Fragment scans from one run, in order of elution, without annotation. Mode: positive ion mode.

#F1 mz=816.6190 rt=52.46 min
mzs: [183.9719,629.6229,630.6685,631.6519,718.5783,757.0945,757.7416,758.6530,798.7018,799.7755]
intensities: [16,12,17,100,12,3,16,22,5,6]

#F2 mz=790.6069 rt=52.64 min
mzs: [183.9972,524.3582,591.5859,603.6459,604.6295,605.6190,649.5722,692.5212,730.5458,732.5834]
intensities: [55,5,26,4,6,53,21,12,3,100]

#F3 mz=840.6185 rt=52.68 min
mzs: [629.5980,641.7371,653.6949,654.7223,655.6980,781.7379,782.6840]
intensities: [4,4,10,15,100,4,81]

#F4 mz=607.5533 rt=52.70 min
mzs: [135.0647,149.0629,247.2329,248.2376,249.2411,265.2552,266.2586,267.2397,268.2458,321.3295,322.3022,323.3820,532.6151,533.6097]
intensities: [10,9,19,17,9,100,92,47,36,19,25,9,24,10]

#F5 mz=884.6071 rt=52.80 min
mzs: [184.0068,308.0162,476.4391,502.4050,504.4177,599.7512,628.2507,690.7127,782.7598,824.5311,825.5592,849.7854,866.7266,867.8182]
intensities: [16,12,14,12,21,16,16,10,26,100,27,14,24,12]

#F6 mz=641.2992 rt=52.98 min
mzs: [267.2412,340.0616,622.2610,623.5150,624.3572]
intensities: [81,41,3,20,100]

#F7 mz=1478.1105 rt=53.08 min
mzs: [720.6445,734.6624,758.6419,772.6675,903.7006,941.7438,1419.1000]
intensities: [84,13,100,15,5,6,6]

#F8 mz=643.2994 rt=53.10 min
mzs: [267.3063,268.2529,269.2433,285.2686,340.0056,341.1461,342.0196,359.4385,624.7485,626.2871]
intensities: [36,15,21,4,7,8,18,10,6,100]

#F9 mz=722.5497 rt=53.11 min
mzs: [184.0667,185.0463,359.3240,361.3340,362.3356,364.3305,597.6039,598.6129,704.6472]
intensities: [70,15,32,4,12,100,11,10,15]

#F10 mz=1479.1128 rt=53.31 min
mzs: [98.9837,124.9996,184.0730,185.0767]
intensities: [4,10,100,12]

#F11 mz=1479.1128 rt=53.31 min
mzs: [720.7040,721.6743,722.6527,734.7106,735.6764,758.7458,759.6836,760.6743,772.8148,773.6673,774.7960,904.7860,942.8148,1421.2252]
intensities: [60,90,50,10,15,70,100,68,7,18,9,7,7,11]

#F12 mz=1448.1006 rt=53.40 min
mzs: [690.5632,704.6329,758.6134,772.6104,873.6570,941.6528,1389.0698]
intensities: [78,10,100,14,4,9,5]

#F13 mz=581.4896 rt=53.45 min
mzs: [185.1191,199.1143,201.1911,261.2241,265.2363,267.2246,279.2473,283.1842,469.3982,489.5260,525.2500,562.8100,563.5680,564.5084]
intensities: [9,5,7,7,6,12,100,8,10,6,16,8,32,6]

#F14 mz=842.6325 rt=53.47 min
mzs: [184.0171,655.6770,656.7017,657.7017,783.6490,784.7081,824.7957]
intensities: [9,14,15,100,9,24,4]

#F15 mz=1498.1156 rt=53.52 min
mzs: [690.6088,704.6573,808.6550,822.6808,873.7312,991.7196,1439.1183]
intensities: [65,9,100,12,3,7,5]

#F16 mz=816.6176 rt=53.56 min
mzs: [184.0729,605.5485,631.5602,718.4867]
intensities: [100,15,13,10]

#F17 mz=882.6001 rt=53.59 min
mzs: [184.1067,308.0713,478.5112,502.4003,504.4669,600.4487,626.3859,683.6316,795.7853,822.6400,823.7745,847.7730,864.8583,865.7654]
intensities: [8,15,13,33,32,17,26,20,15,100,38,14,20,8]

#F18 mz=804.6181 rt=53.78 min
mzs: [102.0546,146.9817,184.0730,265.2520,605.5494,621.4841,745.4776]
intensities: [6,6,71,4,100,24,11]

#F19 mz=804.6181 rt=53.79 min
mzs: [184.0031,605.6230,621.5693,744.7658,745.6088,746.6574]
intensities: [4,100,4,5,26,46]

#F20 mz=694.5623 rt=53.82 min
mzs: [184.0731,185.0767,186.0775]
intensities: [100,25,11]

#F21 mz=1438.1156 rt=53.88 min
mzs: [690.7020,691.8802,692.7150,706.7338,746.7085,747.7257,760.7385,875.6683,929.7671,1379.2897]
intensities: [6,9,100,11,77,9,16,4,11,5]

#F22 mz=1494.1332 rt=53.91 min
mzs: [746.7224,747.7032,748.6920,760.6948,761.7408,762.7327,930.7655,931.7241,1435.1626]
intensities: [60,100,50,9,17,8,6,4,6]

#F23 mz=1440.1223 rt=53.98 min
mzs: [98.9838,124.9996,184.0730,185.0766]
intensities: [4,11,100,11]

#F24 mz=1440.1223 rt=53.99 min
mzs: [692.6572,693.6487,694.6436,706.6405,707.6675,746.6731,747.6572,748.6428,760.6648,761.6718,762.6677,929.6570,930.7159,1380.1259]
intensities: [89,100,18,11,11,59,71,16,12,16,4,8,12,7]

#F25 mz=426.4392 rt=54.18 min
mzs: [153.0848,170.1473,196.2159,259.2440,269.2151,286.2360,297.2815,339.2582,356.4205,366.4304,368.3533,399.0941,408.4430,409.3622]
intensities: [6,5,5,12,6,4,6,4,15,9,7,4,100,59]

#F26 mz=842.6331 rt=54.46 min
mzs: [146.9816,184.0730,308.0049,310.0029,657.5735,659.4968]
intensities: [5,100,12,6,27,11]

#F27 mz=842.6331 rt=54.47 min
mzs: [184.0170,464.3278,643.5806,655.6270,656.6890,657.6519,701.6091,782.6089,783.5460,784.7201,824.7993]
intensities: [3,3,5,10,18,100,10,3,13,18,4]

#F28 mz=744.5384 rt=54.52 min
mzs: [184.0264,185.0256,601.6447,602.6696,603.6372,684.6315]
intensities: [32,7,8,12,100,4]

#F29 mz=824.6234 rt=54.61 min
mzs: [184.0297,185.9885,221.9919,625.6353,639.0106,639.6367,682.8782,683.7457,723.6061,726.7175,742.7001,765.4971,766.6121,806.7857]
intensities: [18,4,4,37,6,100,4,8,7,5,16,14,33,6]

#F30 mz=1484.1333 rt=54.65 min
mzs: [717.9733,718.6975,719.6648,732.6390,733.6693,766.6832,767.6942,768.6317,780.7019,781.7127,901.7802,949.6821,950.7350,1426.1151]
intensities: [8,100,90,11,10,71,66,5,11,13,4,8,9,10]

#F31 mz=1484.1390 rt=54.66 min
mzs: [716.6178,717.9646,718.6754,732.6934,766.6529,767.6594,768.6575,780.6512,901.7941,949.6724,1425.0756]
intensities: [3,9,100,11,76,6,3,15,4,9,5]

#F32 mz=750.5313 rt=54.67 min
mzs: [183.9799,266.2656,267.2318,364.2919,365.2806,366.2667,385.2819,386.3012,387.2908,731.7109,732.6011]
intensities: [3,4,4,82,100,50,24,46,33,4,51]

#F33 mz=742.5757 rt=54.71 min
mzs: [184.0186,601.5569,681.7917,682.5919,683.5786]
intensities: [48,100,3,25,9]

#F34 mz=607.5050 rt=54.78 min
mzs: [135.0178,185.1126,265.2796,266.2703,267.3298,277.2915,279.2946,291.2704,309.2540,551.3956,589.6324]
intensities: [3,3,5,5,5,4,100,4,7,16,12]

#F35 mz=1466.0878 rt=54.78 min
mzs: [718.7081,719.6368,720.7603,731.7427,732.6646,733.5110,734.6363,735.6989,746.6155,747.6357,748.6873,761.8155,917.7426,918.7968]
intensities: [21,31,18,42,75,15,100,33,29,26,37,9,51,50]

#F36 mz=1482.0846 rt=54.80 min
mzs: [716.6483,730.7157,734.6916,735.6976,736.7538,746.0045,746.7102,747.7023,748.6866,761.8232,766.7103,780.8154,899.7993,1423.1897]
intensities: [79,14,19,27,20,5,20,29,17,5,100,16,6,8]

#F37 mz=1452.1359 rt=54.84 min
mzs: [716.6483,717.8268,718.6737,719.6677,732.6833,734.6045,735.6591,748.6338,901.6742,917.7191,1393.1508]
intensities: [4,6,100,4,13,67,6,15,4,9,5]

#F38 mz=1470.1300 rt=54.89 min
mzs: [734.7297,735.6932,736.6654,748.7175,749.7087,750.7052,917.7716,918.7445,919.7526,1411.2543]
intensities: [64,100,52,9,15,8,3,7,5,6]

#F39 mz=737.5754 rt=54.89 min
mzs: [124.9997,184.0731,185.0767,186.0776,187.0809]
intensities: [3,100,36,27,3]

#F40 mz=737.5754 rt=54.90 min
mzs: [183.9785,184.9927,185.9854,187.0161]
intensities: [100,37,24,3]

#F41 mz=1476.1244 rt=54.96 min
mzs: [734.6936,735.6698,742.7136,743.6804,748.6836,749.7080,756.6770,757.6984,917.7491,918.7506,925.7341,926.8353,1418.1735]
intensities: [95,85,100,90,15,12,13,14,7,8,4,6,10]

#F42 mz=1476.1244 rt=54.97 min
mzs: [734.6511,742.6572,748.6517,756.6644,917.6660,925.7383,1417.1141]
intensities: [92,100,16,14,7,5,6]

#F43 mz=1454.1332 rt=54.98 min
mzs: [718.7307,719.6960,720.6661,732.6943,733.8030,734.7012,735.6702,736.6494,748.6281,749.6765,902.7241,917.6957,918.7207,1394.1279]
intensities: [93,100,22,9,15,58,65,13,13,15,4,8,9,7]

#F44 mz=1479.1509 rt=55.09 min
mzs: [718.6596,719.6623,732.6904,733.6852,734.6841,735.6785,744.6956,745.6863,760.6895,761.6599,774.6738,775.7052,944.7462,1420.1335]
intensities: [100,86,11,11,22,18,40,35,66,63,13,14,10,13]

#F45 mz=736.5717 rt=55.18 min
mzs: [184.0425,185.0295,186.0457]
intensities: [100,32,13]

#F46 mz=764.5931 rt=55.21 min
mzs: [184.0731,185.0767,186.0776,187.0810]
intensities: [100,42,42,10]

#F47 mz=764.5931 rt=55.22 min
mzs: [184.0152,185.0117,186.0019,187.0169,705.6453]
intensities: [100,50,50,10,6]

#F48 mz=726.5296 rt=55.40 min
mzs: [361.3265,362.3477,363.3753,364.3294,365.3079,366.2917,601.6353,707.6475,708.6358]
intensities: [20,31,18,87,100,40,4,25,28]

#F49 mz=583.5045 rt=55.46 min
mzs: [201.1243,203.1618,261.2758,267.2366,269.2482,271.2733,277.2740,279.2767,285.2363,287.2542,425.4982,491.5850,509.5808,565.6034]
intensities: [5,11,5,6,20,5,7,100,15,6,5,15,8,30]

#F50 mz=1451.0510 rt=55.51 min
mzs: [361.2939,364.2853,365.2323,366.2753,584.6074,690.6241,724.6548,725.6292,726.6315,727.6589,760.7039,947.8065,948.8157,949.9333]
intensities: [11,32,23,9,14,21,46,100,100,37,22,10,24,24]

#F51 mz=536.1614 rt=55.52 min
mzs: [147.0658,149.0449,221.0846,223.0639,281.0512,282.0516,299.0616,300.0621,326.9659,341.0180,344.9765,359.0289,415.0371,416.0378]
intensities: [17,46,14,10,100,10,61,6,13,16,15,10,49,8]

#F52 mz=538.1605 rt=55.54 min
mzs: [147.0655,149.0448,151.0415,221.0842,281.0511,282.0515,283.0482,299.0613,300.0619,301.0589,328.9633,343.0153,346.9742,417.0343]
intensities: [27,73,20,17,88,43,100,55,27,61,18,22,20,89]

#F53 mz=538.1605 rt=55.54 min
mzs: [281.0585,282.0609,283.0484,299.0585,301.0401,504.2277,505.1595,520.2891,521.1873]
intensities: [12,8,13,4,4,10,46,29,100]

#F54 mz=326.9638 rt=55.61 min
mzs: [103.1188,133.1069,174.9673,223.1119,250.9862,255.2953,255.9963,267.0451,269.1046,281.2402,284.3108,291.2394,297.1491,310.3548]
intensities: [4,8,4,5,100,5,4,38,4,7,20,4,7,5]

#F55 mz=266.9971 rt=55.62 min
mzs: [224.9785]
intensities: [100]

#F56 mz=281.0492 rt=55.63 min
mzs: [97.1073,139.0356,151.1160,161.1244,163.2111,170.1306,210.0787,221.1318,245.1715,246.2548,263.2368,264.2407,265.0427,267.0661]
intensities: [4,4,7,11,4,4,4,8,68,47,87,100,19,24]

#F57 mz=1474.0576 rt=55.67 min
mzs: [364.2021,364.8148,387.4134,390.4402,583.7054,609.7000,723.7617,724.7174,750.1122,750.7905,776.6798,782.7324,946.5758,972.9584]
intensities: [16,6,13,8,7,8,5,47,20,100,5,7,8,13]

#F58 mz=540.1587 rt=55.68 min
mzs: [147.0655,149.0447,151.0415,281.0510,282.0514,283.0481,284.0489,285.0452,299.0613,301.0590,302.0598,303.0565,328.9627,419.0321]
intensities: [26,61,47,33,31,100,37,40,19,67,22,29,18,48]

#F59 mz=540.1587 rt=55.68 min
mzs: [283.0783,284.0665,285.0526,506.3221,507.2026,523.1659]
intensities: [11,4,5,3,38,100]

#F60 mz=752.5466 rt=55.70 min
mzs: [361.3245,362.3424,363.3831,364.3305,365.3146,366.2988,387.3509,388.3535,389.3685,390.3542,391.3298,392.3338,733.7776,734.6542]
intensities: [6,11,9,72,100,44,24,49,35,34,48,28,5,48]

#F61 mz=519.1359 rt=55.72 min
mzs: [147.0654,149.0447,167.0549,207.0326,221.0839,225.0427,265.0185,281.0509,283.0302,299.0612,326.9657,341.0168,344.9755,359.0297]
intensities: [24,68,8,5,14,11,5,100,5,63,22,9,23,4]

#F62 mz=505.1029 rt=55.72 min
mzs: [147.0655,149.0448,151.0416,221.0846,281.0506,282.0518,283.0482,299.0614,301.0588,328.9631,343.0145,346.9741,361.0265,417.0343]
intensities: [38,100,31,20,56,25,61,42,39,25,25,36,15,69]

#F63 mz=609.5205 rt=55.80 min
mzs: [173.0985,203.0858,267.2445,269.2030,277.2025,279.2252,285.1846,287.2037,305.3034,311.2496,517.5417,535.6061,573.6562,591.5936]
intensities: [4,6,4,8,5,100,8,4,22,8,8,5,4,32]

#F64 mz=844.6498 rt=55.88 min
mzs: [184.0936,659.7411,784.6799,785.6521,786.7695,826.7685]
intensities: [5,13,12,36,100,5]

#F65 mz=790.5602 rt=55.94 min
mzs: [146.9815,184.0730,185.0767,186.0775,187.0806,731.4992]
intensities: [4,100,36,35,7,12]

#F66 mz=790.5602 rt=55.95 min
mzs: [183.9773,184.9851,186.0183,605.6185,649.5706,731.5167]
intensities: [41,16,13,100,4,25]

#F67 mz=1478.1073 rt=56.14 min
mzs: [611.7802,692.5900,706.7354,718.6929,732.7991,733.8490,734.8488,744.7801,746.7844,760.7310,761.7316,774.8374,786.8357,943.8160]
intensities: [7,27,6,100,18,6,6,11,7,57,7,13,35,12]

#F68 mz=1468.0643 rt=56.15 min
mzs: [390.3372,577.6809,718.7087,721.7179,732.7399,733.9066,734.7855,748.8795,749.8020,750.6869,761.7158,762.8008,966.9573,1409.3064]
intensities: [17,74,55,11,22,22,39,20,17,100,11,11,20,18]

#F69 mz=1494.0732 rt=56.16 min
mzs: [733.7251,734.7032,735.7195,748.7659,749.7426,760.7501,761.7390,762.7545,774.7614,775.6862,776.7202,777.7600,944.7943,1436.3934]
intensities: [28,78,69,15,16,70,100,20,12,15,20,16,11,13]

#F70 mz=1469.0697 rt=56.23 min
mzs: [364.2886,390.4042,577.5847,578.5524,579.5977,611.5851,718.6614,719.6335,734.7301,750.6821,751.6563,752.6710]
intensities: [6,8,32,5,5,98,29,8,4,13,21,100]

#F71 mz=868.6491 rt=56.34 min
mzs: [682.8414,683.7486,808.6100,809.7067,810.6956,850.7354]
intensities: [4,36,5,14,100,7]

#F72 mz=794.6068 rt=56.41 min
mzs: [184.0106,651.6476,652.6581,653.5954,734.5809]
intensities: [27,5,26,100,4]

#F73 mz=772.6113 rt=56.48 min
mzs: [183.9629,184.9490,185.9483,631.5596,729.5472]
intensities: [100,20,5,5,32]

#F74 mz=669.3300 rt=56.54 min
mzs: [277.3193,295.3159,340.0661,652.2667]
intensities: [12,100,36,89]

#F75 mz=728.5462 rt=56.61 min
mzs: [363.4090,364.3591,365.3226,366.3094,587.6609,709.8243,710.6798]
intensities: [16,85,100,43,6,4,24]

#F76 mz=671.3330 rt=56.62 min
mzs: [181.1769,277.2636,295.2486,296.2743,297.2944,340.0030,341.0312,342.0369,652.0618,653.0577,653.7440,654.3498]
intensities: [3,6,68,29,39,16,10,24,6,6,21,100]

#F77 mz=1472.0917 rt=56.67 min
mzs: [363.2171,364.2515,365.3642,603.7076,604.6467,605.7212,726.6543,727.7394,728.6912,744.5694,745.6168,746.6760,968.0292,968.7595]
intensities: [7,30,9,46,100,28,25,55,33,48,45,21,15,13]

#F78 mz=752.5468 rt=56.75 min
mzs: [360.2640,361.2682,363.3171,364.2945,365.2919,366.2509,388.3178,389.3489,390.2906,392.3223,393.3197,394.3090,611.5867,734.6106]
intensities: [25,17,28,52,61,31,25,18,99,69,100,53,66,67]

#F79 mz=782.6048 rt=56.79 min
mzs: [184.0466,599.6392,627.6456,641.6785,722.9301,723.6777]
intensities: [100,19,6,9,10,100]

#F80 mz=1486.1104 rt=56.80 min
mzs: [577.6035,627.6788,718.6224,732.7944,766.8765,768.0807,768.6980,769.3272,782.6996,951.8967,1427.1522]
intensities: [33,46,68,7,4,19,100,5,9,5,3]

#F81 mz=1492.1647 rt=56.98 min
mzs: [718.7106,732.7407,774.7275,788.7388,901.7836,957.7615,1433.2136]
intensities: [88,13,100,15,5,8,6]

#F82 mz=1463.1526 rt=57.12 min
mzs: [719.7712,720.7268,721.6725,734.7018,735.6872,744.6892,745.6729,746.6534,758.6654,759.6750,903.7784,927.7191,928.7388,1406.1464]
intensities: [8,100,80,10,9,62,64,7,12,11,5,7,8,10]

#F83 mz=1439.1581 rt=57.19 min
mzs: [718.7909,719.9341,720.7291,721.6575,722.6688,734.7249,903.7728,1381.2167]
intensities: [10,18,100,21,4,16,9,3]

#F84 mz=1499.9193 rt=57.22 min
mzs: [718.6718,720.7462,722.7059,723.6440,740.4637,744.7123,756.7068,766.8188,780.8016,782.6720,1120.5869,1139.2921,1140.2319,1441.0647]
intensities: [27,18,15,25,18,100,86,22,16,67,19,39,59,22]

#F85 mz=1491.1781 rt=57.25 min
mzs: [720.6927,744.7145,745.7454,746.7173,747.6929,758.7141,759.7148,760.7336,761.7324,770.6730,927.7495,928.7793,929.7423,1432.2312]
intensities: [6,55,85,100,62,9,13,14,8,6,6,8,7,8]

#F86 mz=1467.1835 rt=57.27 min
mzs: [720.7059,721.7104,722.6890,723.6753,734.6868,735.7155,744.7641,745.7711,746.7250,747.7038,760.7205,761.7422,929.7571,1408.2079]
intensities: [84,100,41,15,13,14,11,28,88,73,14,13,9,12]

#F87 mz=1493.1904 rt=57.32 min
mzs: [719.7601,720.6923,734.7772,745.6730,746.7269,747.7579,748.6915,749.7008,761.8228,774.6813,775.7747,788.7357,957.8496,1435.1570]
intensities: [5,100,10,5,26,39,29,7,7,71,5,16,13,10]

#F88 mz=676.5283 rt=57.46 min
mzs: [313.3543,364.3213,364.9637,392.3496,658.6348]
intensities: [28,100,3,6,15]

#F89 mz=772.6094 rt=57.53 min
mzs: [184.0330,185.0140,185.9827,504.4625,505.4379,711.7044,712.6540]
intensities: [100,17,3,4,7,4,16]

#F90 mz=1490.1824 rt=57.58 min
mzs: [720.7342,744.7370,745.9218,746.7333,758.7426,760.7678,770.8086,927.7832,929.8203,1431.2357]
intensities: [4,63,6,100,13,13,4,8,5,5]

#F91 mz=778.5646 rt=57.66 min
mzs: [385.3281,386.3322,387.3225,389.3715,390.3401,392.3606,393.3166,394.2950,464.4207,759.6445,760.6432]
intensities: [26,37,11,18,47,99,100,23,3,37,24]

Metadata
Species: Homo sapiens
Instrument: LTQ Orbitrap Velos
Study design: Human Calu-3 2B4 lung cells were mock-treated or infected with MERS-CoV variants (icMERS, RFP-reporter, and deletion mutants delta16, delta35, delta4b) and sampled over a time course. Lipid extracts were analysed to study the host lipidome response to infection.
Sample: method: lipidomics, positive mode; material: Calu-3 2B4 cells; treatment: MERS-CoV delta35 mutant infection; time: 7 hours
Title: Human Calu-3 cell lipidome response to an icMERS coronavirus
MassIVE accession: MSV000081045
